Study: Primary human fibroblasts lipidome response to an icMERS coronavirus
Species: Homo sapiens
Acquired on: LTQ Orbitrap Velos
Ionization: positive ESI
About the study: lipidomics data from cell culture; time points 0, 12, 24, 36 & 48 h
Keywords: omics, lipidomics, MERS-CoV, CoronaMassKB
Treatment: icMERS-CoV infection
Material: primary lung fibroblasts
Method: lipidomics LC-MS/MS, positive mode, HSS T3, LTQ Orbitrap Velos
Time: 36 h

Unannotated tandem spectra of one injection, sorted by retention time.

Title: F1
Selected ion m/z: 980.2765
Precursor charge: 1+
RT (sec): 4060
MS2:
107.8652;2
115.9940;2
147.0656;15
149.0448;70
167.0554;9
184.0737;4
207.0320;14
209.0122;4
221.0842;100
225.0429;65
239.0946;32
265.0222;3
266.9990;13
281.0509;94
283.0311;3
285.0093;35
295.1026;6
299.0615;92
324.9887;4
326.9652;9
341.0175;82
342.9934;2
344.9765;21
355.0698;89
359.0283;79
400.9836;16
415.0366;52
418.9959;7
429.0874;22
460.9507;3
475.0024;8
503.1121;4
671.8471;2

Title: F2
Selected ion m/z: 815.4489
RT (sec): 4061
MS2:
183.9719;100
184.9819;9
185.9550;2
755.5280;4
796.7388;5
797.7581;15

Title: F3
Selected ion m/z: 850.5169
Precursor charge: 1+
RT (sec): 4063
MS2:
184.0108;55
667.7051;8
709.7920;3
790.7339;63
791.7236;100
807.6542;3
832.6699;3

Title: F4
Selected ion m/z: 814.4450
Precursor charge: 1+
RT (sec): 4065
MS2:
184.0984;100
185.0406;4
754.8630;2
795.8908;14
796.8444;8

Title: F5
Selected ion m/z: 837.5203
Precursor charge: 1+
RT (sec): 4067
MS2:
146.9817;20
184.0733;25
614.6239;3
632.6325;3
652.5981;5
653.6027;30
654.6135;100
777.5957;9
778.6060;36

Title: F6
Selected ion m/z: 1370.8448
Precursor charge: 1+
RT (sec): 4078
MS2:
325.2014;54
412.3431;68
513.3816;68
577.6873;49
716.6372;42
769.6088;56
821.2009;84
834.7024;48
849.6923;50
851.6323;42
870.0640;32
1049.1541;76
1058.2229;64
1069.8138;45
1116.7888;71
1119.6469;45
1151.1555;33
1164.2850;69
1221.9231;54
1239.2421;37
1246.1627;39
1270.0792;45
1287.2992;62
1289.6163;66
1310.8024;69
1312.2081;36
1320.9479;46
1329.7708;80
1335.5085;68
1336.1724;42
1339.2998;39
1340.5394;67
1344.8700;37
1352.8928;38
1354.2004;100
1356.2957;36

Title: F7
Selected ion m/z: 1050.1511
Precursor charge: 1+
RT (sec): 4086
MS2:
268.2998;3
296.3309;2
524.5761;49
525.5796;100
526.5827;49

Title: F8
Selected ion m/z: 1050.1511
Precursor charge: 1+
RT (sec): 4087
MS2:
524.7046;51
525.6568;100
526.6326;50

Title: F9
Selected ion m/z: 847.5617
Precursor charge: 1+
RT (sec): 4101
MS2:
97.1010;3
104.1073;5
109.1017;3
124.9994;3
146.9817;14
184.0734;100
185.0767;9
221.0848;3
250.1553;2
250.9048;3
264.2689;8
265.2691;3
298.9871;3
322.0137;4
369.9764;4
392.3896;3
492.3002;4
493.3010;4
496.0313;3
521.8388;11
522.3398;8
522.8366;6
614.6207;11
615.6274;4
632.6424;5
639.3852;4
641.3928;2
642.5886;5
644.1397;2
663.5720;5
664.5685;9
758.9522;3
787.5375;3
788.5662;14
799.1022;3
818.5614;3

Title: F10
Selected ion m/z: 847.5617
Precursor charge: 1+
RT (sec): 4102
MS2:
184.0967;7
322.0259;6
491.5132;32
493.5375;4
522.3979;3
523.3995;5
524.8585;3
531.2946;10
531.9681;9
532.5833;9
590.8797;3
591.7113;2
632.8020;20
633.7847;11
641.6481;3
661.9006;3
662.8063;28
663.8779;2
664.7543;4
705.7440;3
706.8488;6
787.7181;22
788.7123;100
789.9185;4
801.8080;4
808.7856;3
809.4047;5
810.0199;7
816.9838;4
818.0941;17
818.8116;2
829.0020;8
829.8807;17
830.6396;9
838.4833;60
839.3488;22

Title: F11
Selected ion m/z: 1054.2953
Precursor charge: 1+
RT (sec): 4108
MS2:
147.0657;10
149.0450;89
150.0433;6
167.0557;21
207.0328;12
209.0107;7
221.0843;100
222.0853;20
225.0430;62
226.0421;14
239.0948;39
240.0948;8
266.9999;17
281.0513;81
282.0513;32
285.0099;49
286.0092;15
299.0618;81
300.0621;26
326.9676;9
341.0173;57
342.0184;27
344.9762;21
345.9755;8
355.0701;100
356.0705;43
359.0286;54
360.0285;26
390.0367;7
400.9843;16
401.9846;8
415.0368;30
416.0366;21
418.9928;7
429.0894;8
430.0881;8

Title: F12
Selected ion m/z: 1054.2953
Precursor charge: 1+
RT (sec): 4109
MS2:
147.0657;9
149.0449;56
167.0554;9
207.0325;12
209.0107;4
221.0843;83
225.0429;50
239.0948;29
266.9987;11
281.0510;70
283.0299;3
285.0095;36
295.1017;4
299.0616;66
324.9859;5
326.9656;8
341.0175;49
344.9764;17
355.0700;100
359.0283;52
390.0361;5
400.9850;16
415.0363;33
418.9944;6
429.0883;15
475.0043;5
